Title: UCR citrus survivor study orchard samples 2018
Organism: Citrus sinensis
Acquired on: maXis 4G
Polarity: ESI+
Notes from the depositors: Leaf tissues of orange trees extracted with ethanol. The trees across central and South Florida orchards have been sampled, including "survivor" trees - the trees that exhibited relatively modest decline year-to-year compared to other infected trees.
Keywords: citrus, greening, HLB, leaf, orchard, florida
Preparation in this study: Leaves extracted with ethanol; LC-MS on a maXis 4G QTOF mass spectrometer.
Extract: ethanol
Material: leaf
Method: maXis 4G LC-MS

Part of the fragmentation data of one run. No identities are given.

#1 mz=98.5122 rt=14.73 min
MZ:77.9990, abundance:21 / MZ:82.9958, abundance:22 / MZ:86.0058, abundance:7 / MZ:87.0045, abundance:100 /
MZ:88.0047, abundance:10 / MZ:96.0090, abundance:66 / MZ:96.9871, abundance:4 / MZ:97.0092, abundance:21

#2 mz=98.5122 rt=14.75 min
MZ:77.9988, abundance:27 / MZ:79.0000, abundance:6 / MZ:79.0168, abundance:3 / MZ:87.0041, abundance:100 /
MZ:88.0067, abundance:4 / MZ:89.0014, abundance:5 / MZ:90.9468, abundance:11 / MZ:95.0092, abundance:5 /
MZ:96.0093, abundance:68 / MZ:96.9760, abundance:3 / MZ:97.0097, abundance:25

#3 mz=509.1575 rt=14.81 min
MZ:251.0679, abundance:43 / MZ:252.0727, abundance:3 / MZ:269.0789, abundance:5 / MZ:281.0786, abundance:100 /
MZ:282.0832, abundance:17 / MZ:299.0905, abundance:15 / MZ:300.0914, abundance:5 / MZ:401.1183, abundance:5

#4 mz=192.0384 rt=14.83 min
MZ:128.9510, abundance:70 / MZ:133.9587, abundance:25 / MZ:134.0218, abundance:17 / MZ:137.1375, abundance:20 /
MZ:142.0632, abundance:16 / MZ:146.9736, abundance:24 / MZ:151.0451, abundance:20 / MZ:159.9690, abundance:28 /
MZ:160.0169, abundance:72 / MZ:165.0655, abundance:31 / MZ:167.9712, abundance:30 / MZ:168.9506, abundance:18 /
MZ:170.0427, abundance:20 / MZ:170.9744, abundance:36 / MZ:172.0267, abundance:100 / MZ:177.9838, abundance:22 /
MZ:178.0560, abundance:18 / MZ:181.0316, abundance:39 / MZ:185.0632, abundance:37 / MZ:188.0485, abundance:25 /
MZ:189.0504, abundance:42 / MZ:192.0412, abundance:27

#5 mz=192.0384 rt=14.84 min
MZ:84.9585, abundance:43 / MZ:85.0634, abundance:34 / MZ:112.9579, abundance:35 / MZ:123.9707, abundance:49 /
MZ:128.9503, abundance:87 / MZ:131.9726, abundance:50 / MZ:146.9650, abundance:59 / MZ:146.9839, abundance:37 /
MZ:151.0092, abundance:55 / MZ:151.9485, abundance:35 / MZ:161.0370, abundance:67 / MZ:167.9602, abundance:57 /
MZ:169.0247, abundance:41 / MZ:172.0053, abundance:30 / MZ:172.0289, abundance:100 / MZ:177.0364, abundance:43 /
MZ:179.0267, abundance:57 / MZ:181.0293, abundance:38 / MZ:181.0536, abundance:33 / MZ:185.0623, abundance:77 /
MZ:189.0571, abundance:33 / MZ:192.0350, abundance:79

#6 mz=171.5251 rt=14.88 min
MZ:84.9617, abundance:39 / MZ:88.9517, abundance:19 / MZ:112.9484, abundance:18 / MZ:113.9672, abundance:24 /
MZ:116.9674, abundance:26 / MZ:118.9842, abundance:18 / MZ:125.0019, abundance:19 / MZ:128.9521, abundance:18 /
MZ:130.9630, abundance:40 / MZ:131.9302, abundance:100 / MZ:131.9778, abundance:28 / MZ:132.0028, abundance:83 /
MZ:133.9694, abundance:52 / MZ:135.9960, abundance:21 / MZ:139.9890, abundance:16 / MZ:147.9677, abundance:45 /
MZ:148.9723, abundance:36 / MZ:150.0155, abundance:99 / MZ:152.0316, abundance:19 / MZ:155.9709, abundance:19 /
MZ:160.0256, abundance:24 / MZ:169.0526, abundance:22

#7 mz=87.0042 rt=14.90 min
MZ:77.0021, abundance:40 / MZ:84.0166, abundance:37 / MZ:87.0044, abundance:100

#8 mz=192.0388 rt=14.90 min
MZ:107.0573, abundance:29 / MZ:110.0090, abundance:36 / MZ:117.0083, abundance:27 / MZ:121.9664, abundance:25 /
MZ:128.9487, abundance:40 / MZ:131.9748, abundance:40 / MZ:141.9568, abundance:42 / MZ:146.9704, abundance:44 /
MZ:149.9508, abundance:44 / MZ:151.0337, abundance:28 / MZ:157.0632, abundance:50 / MZ:164.9868, abundance:66 /
MZ:167.9778, abundance:39 / MZ:171.0476, abundance:34 / MZ:172.0258, abundance:85 / MZ:175.0383, abundance:33 /
MZ:177.8837, abundance:28 / MZ:180.0322, abundance:27 / MZ:185.0654, abundance:88 / MZ:186.0497, abundance:39 /
MZ:190.0377, abundance:100 / MZ:190.0901, abundance:35

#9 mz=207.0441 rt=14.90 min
MZ:84.9419, abundance:22 / MZ:102.9745, abundance:20 / MZ:125.9847, abundance:100 / MZ:128.0603, abundance:29 /
MZ:138.9807, abundance:20 / MZ:141.9858, abundance:21 / MZ:143.9956, abundance:58 / MZ:144.0817, abundance:19 /
MZ:146.9617, abundance:20 / MZ:149.1311, abundance:21 / MZ:155.0847, abundance:25 / MZ:167.0266, abundance:23 /
MZ:172.0532, abundance:19 / MZ:176.0396, abundance:18 / MZ:182.0148, abundance:24 / MZ:185.0642, abundance:47 /
MZ:185.9806, abundance:19 / MZ:189.0104, abundance:20 / MZ:200.0463, abundance:29 / MZ:202.0865, abundance:21 /
MZ:205.0441, abundance:58 / MZ:207.0409, abundance:23

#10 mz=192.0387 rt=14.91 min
MZ:99.9512, abundance:26 / MZ:125.9629, abundance:37 / MZ:128.9536, abundance:90 / MZ:131.0475, abundance:23 /
MZ:131.0834, abundance:21 / MZ:135.0433, abundance:47 / MZ:146.9804, abundance:20 / MZ:149.9528, abundance:41 /
MZ:150.9771, abundance:20 / MZ:158.9726, abundance:21 / MZ:160.0530, abundance:20 / MZ:167.9687, abundance:31 /
MZ:169.0225, abundance:23 / MZ:169.9758, abundance:31 / MZ:171.0114, abundance:31 / MZ:172.0266, abundance:62 /
MZ:173.0298, abundance:27 / MZ:175.0410, abundance:59 / MZ:181.0319, abundance:92 / MZ:183.9887, abundance:20 /
MZ:189.0528, abundance:20 / MZ:192.0392, abundance:100

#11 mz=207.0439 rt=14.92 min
MZ:79.0000, abundance:18 / MZ:84.9605, abundance:30 / MZ:97.9716, abundance:24 / MZ:99.9479, abundance:21 /
MZ:113.9627, abundance:19 / MZ:124.1212, abundance:19 / MZ:125.9860, abundance:100 / MZ:141.9840, abundance:34 /
MZ:143.9978, abundance:22 / MZ:145.9689, abundance:25 / MZ:149.9429, abundance:20 / MZ:159.9920, abundance:18 /
MZ:161.0486, abundance:19 / MZ:164.9919, abundance:29 / MZ:165.0236, abundance:22 / MZ:175.0231, abundance:25 /
MZ:187.0307, abundance:29 / MZ:191.0537, abundance:19 / MZ:196.0376, abundance:32 / MZ:201.0475, abundance:36 /
MZ:202.9603, abundance:19 / MZ:207.0462, abundance:47

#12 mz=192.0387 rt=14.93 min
MZ:97.9707, abundance:21 / MZ:123.9655, abundance:23 / MZ:128.9492, abundance:100 / MZ:131.9738, abundance:60 /
MZ:133.0632, abundance:24 / MZ:135.0417, abundance:47 / MZ:144.0216, abundance:27 / MZ:146.9763, abundance:37 /
MZ:148.9918, abundance:45 / MZ:152.0332, abundance:21 / MZ:160.0175, abundance:40 / MZ:164.8936, abundance:27 /
MZ:164.9851, abundance:62 / MZ:167.9748, abundance:51 / MZ:168.0153, abundance:31 / MZ:168.0538, abundance:20 /
MZ:172.0243, abundance:76 / MZ:181.0295, abundance:26 / MZ:185.0540, abundance:37 / MZ:186.9564, abundance:36 /
MZ:189.0572, abundance:34 / MZ:192.0370, abundance:61

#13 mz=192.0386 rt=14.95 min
MZ:121.9655, abundance:18 / MZ:128.0628, abundance:17 / MZ:128.9504, abundance:28 / MZ:141.9649, abundance:15 /
MZ:160.0171, abundance:35 / MZ:167.0379, abundance:14 / MZ:167.9775, abundance:19 / MZ:170.0430, abundance:15 /
MZ:171.0282, abundance:18 / MZ:172.0259, abundance:64 / MZ:175.0418, abundance:21 / MZ:176.0397, abundance:24 /
MZ:180.0397, abundance:28 / MZ:183.0324, abundance:15 / MZ:185.0584, abundance:64 / MZ:186.0705, abundance:15 /
MZ:187.0411, abundance:19 / MZ:188.0517, abundance:18 / MZ:189.0486, abundance:33 / MZ:190.0408, abundance:17 /
MZ:190.0867, abundance:42 / MZ:192.0382, abundance:100

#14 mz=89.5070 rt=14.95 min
MZ:77.0027, abundance:5 / MZ:77.9996, abundance:33 / MZ:81.9367, abundance:4 / MZ:82.9965, abundance:12 /
MZ:86.0067, abundance:17 / MZ:87.0047, abundance:100 / MZ:88.0053, abundance:10

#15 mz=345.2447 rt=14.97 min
MZ:80.0576, abundance:5 / MZ:81.0311, abundance:26 / MZ:95.0863, abundance:5 / MZ:107.0846, abundance:7 /
MZ:125.0573, abundance:63 / MZ:129.0683, abundance:4 / MZ:143.0691, abundance:8 / MZ:147.1196, abundance:10 /
MZ:159.0443, abundance:5 / MZ:163.1490, abundance:18 / MZ:185.0593, abundance:15 / MZ:213.0558, abundance:69 /
MZ:214.0588, abundance:12 / MZ:228.0777, abundance:10 / MZ:229.0848, abundance:6 / MZ:243.1728, abundance:100 /
MZ:244.1759, abundance:14 / MZ:245.0807, abundance:5 / MZ:259.0935, abundance:6 / MZ:264.8731, abundance:5 /
MZ:314.0921, abundance:30 / MZ:329.0110, abundance:6

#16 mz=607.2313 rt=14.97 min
MZ:81.0315, abundance:4 / MZ:125.0578, abundance:3 / MZ:211.0784, abundance:3 / MZ:213.0564, abundance:8 /
MZ:214.0605, abundance:3 / MZ:229.0844, abundance:7 / MZ:243.0694, abundance:4 / MZ:243.1716, abundance:7 /
MZ:244.1740, abundance:4 / MZ:259.0961, abundance:3 / MZ:281.0799, abundance:15 / MZ:303.0501, abundance:4 /
MZ:345.2382, abundance:26 / MZ:346.2442, abundance:20 / MZ:347.2446, abundance:4 / MZ:349.0714, abundance:4 /
MZ:349.1423, abundance:100 / MZ:350.1442, abundance:26 / MZ:386.1071, abundance:15 / MZ:395.1173, abundance:4 /
MZ:491.1444, abundance:16

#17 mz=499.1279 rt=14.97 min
MZ:213.0525, abundance:69 / MZ:227.0693, abundance:14 / MZ:229.0463, abundance:16 / MZ:229.0857, abundance:46 /
MZ:230.0903, abundance:20 / MZ:243.0647, abundance:43 / MZ:243.1028, abundance:27 / MZ:251.0761, abundance:20 /
MZ:252.0688, abundance:14 / MZ:259.0580, abundance:18 / MZ:259.0989, abundance:100 / MZ:260.0998, abundance:20 /
MZ:267.0968, abundance:19 / MZ:268.1007, abundance:41 / MZ:284.9913, abundance:15 / MZ:333.0058, abundance:17 /
MZ:384.0900, abundance:23 / MZ:385.0894, abundance:87 / MZ:385.2666, abundance:17 / MZ:394.0955, abundance:88 /
MZ:395.0957, abundance:29 / MZ:458.9641, abundance:37

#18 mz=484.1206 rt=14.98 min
MZ:193.0530, abundance:7 / MZ:213.0543, abundance:27 / MZ:217.0494, abundance:6 / MZ:229.0549, abundance:8 /
MZ:229.0866, abundance:47 / MZ:230.0873, abundance:6 / MZ:243.0668, abundance:5 / MZ:251.0668, abundance:5 /
MZ:252.0696, abundance:11 / MZ:253.0681, abundance:7 / MZ:259.0969, abundance:100 / MZ:260.1012, abundance:11 /
MZ:265.0518, abundance:5 / MZ:286.0137, abundance:7 / MZ:286.9935, abundance:6 / MZ:301.0140, abundance:5 /
MZ:302.9965, abundance:6 / MZ:369.0871, abundance:7 / MZ:370.0891, abundance:46 / MZ:371.0909, abundance:8 /
MZ:379.0890, abundance:7 / MZ:380.0929, abundance:6

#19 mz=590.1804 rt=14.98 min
MZ:213.0562, abundance:15 / MZ:243.0676, abundance:13 / MZ:243.1698, abundance:17 / MZ:248.0593, abundance:22 /
MZ:257.0658, abundance:18 / MZ:265.0839, abundance:17 / MZ:266.0677, abundance:33 / MZ:302.9963, abundance:13 /
MZ:331.2229, abundance:22 / MZ:345.2410, abundance:100 / MZ:346.2431, abundance:29 / MZ:347.0163, abundance:13 /
MZ:349.1411, abundance:79 / MZ:359.0190, abundance:15 / MZ:371.1084, abundance:24 / MZ:377.0313, abundance:15 /
MZ:378.0350, abundance:24 / MZ:476.1367, abundance:86 / MZ:477.1535, abundance:13 / MZ:478.1309, abundance:11 /
MZ:587.0923, abundance:43 / MZ:588.1028, abundance:19

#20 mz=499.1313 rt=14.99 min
MZ:185.0623, abundance:12 / MZ:203.1818, abundance:12 / MZ:213.0553, abundance:43 / MZ:229.0850, abundance:42 /
MZ:243.0679, abundance:51 / MZ:243.1056, abundance:23 / MZ:258.0900, abundance:18 / MZ:259.0969, abundance:100 /
MZ:260.1025, abundance:30 / MZ:265.0489, abundance:17 / MZ:267.1017, abundance:29 / MZ:268.1044, abundance:46 /
MZ:271.0506, abundance:33 / MZ:284.9833, abundance:18 / MZ:301.0130, abundance:14 / MZ:385.0902, abundance:99 /
MZ:394.0992, abundance:61 / MZ:395.0940, abundance:18 / MZ:396.0958, abundance:16 / MZ:458.9638, abundance:15 /
MZ:476.6553, abundance:12 / MZ:499.1266, abundance:52

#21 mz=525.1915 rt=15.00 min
MZ:132.8719, abundance:9 / MZ:177.0452, abundance:9 / MZ:187.0396, abundance:6 / MZ:213.0517, abundance:10 /
MZ:216.8817, abundance:7 / MZ:228.0398, abundance:6 / MZ:229.0875, abundance:23 / MZ:257.0380, abundance:6 /
MZ:259.1007, abundance:10 / MZ:265.0824, abundance:100 / MZ:267.1005, abundance:34 / MZ:268.1007, abundance:9 /
MZ:281.0786, abundance:62 / MZ:282.0879, abundance:7 / MZ:297.1273, abundance:7 / MZ:299.0891, abundance:9 /
MZ:300.0931, abundance:9 / MZ:345.2246, abundance:7 / MZ:371.1065, abundance:18 / MZ:387.1115, abundance:11 /
MZ:405.1228, abundance:6 / MZ:411.1357, abundance:11

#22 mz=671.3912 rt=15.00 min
MZ:81.0312, abundance:7 / MZ:93.0776, abundance:3 / MZ:125.0586, abundance:5 / MZ:163.1487, abundance:5 /
MZ:213.0596, abundance:5 / MZ:239.8646, abundance:3 / MZ:243.0685, abundance:7 / MZ:243.1728, abundance:10 /
MZ:244.1769, abundance:4 / MZ:262.1874, abundance:3 / MZ:321.1085, abundance:3 / MZ:345.2406, abundance:78 /
MZ:346.2431, abundance:40 / MZ:347.2366, abundance:6 / MZ:349.0937, abundance:4 / MZ:349.1422, abundance:100 /
MZ:350.1421, abundance:15 / MZ:367.1682, abundance:3 / MZ:393.1172, abundance:3 / MZ:407.0349, abundance:3 /
MZ:433.0914, abundance:5

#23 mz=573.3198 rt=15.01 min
MZ:81.0323, abundance:3 / MZ:81.0699, abundance:4 / MZ:95.0842, abundance:4 / MZ:107.0851, abundance:4 /
MZ:125.0583, abundance:11 / MZ:183.1008, abundance:4 / MZ:213.0561, abundance:13 / MZ:243.1729, abundance:21 /
MZ:251.0664, abundance:4 / MZ:343.0517, abundance:4 / MZ:345.2417, abundance:100 / MZ:346.0093, abundance:6 /
MZ:346.2446, abundance:15 / MZ:349.1428, abundance:46 / MZ:361.0663, abundance:5 / MZ:364.0265, abundance:4

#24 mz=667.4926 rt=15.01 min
MZ:141.0268, abundance:5 / MZ:147.1171, abundance:6 / MZ:243.1723, abundance:5 / MZ:345.2401, abundance:100 /
MZ:346.2432, abundance:13 / MZ:349.1445, abundance:20 / MZ:350.1363, abundance:3 / MZ:657.2174, abundance:3
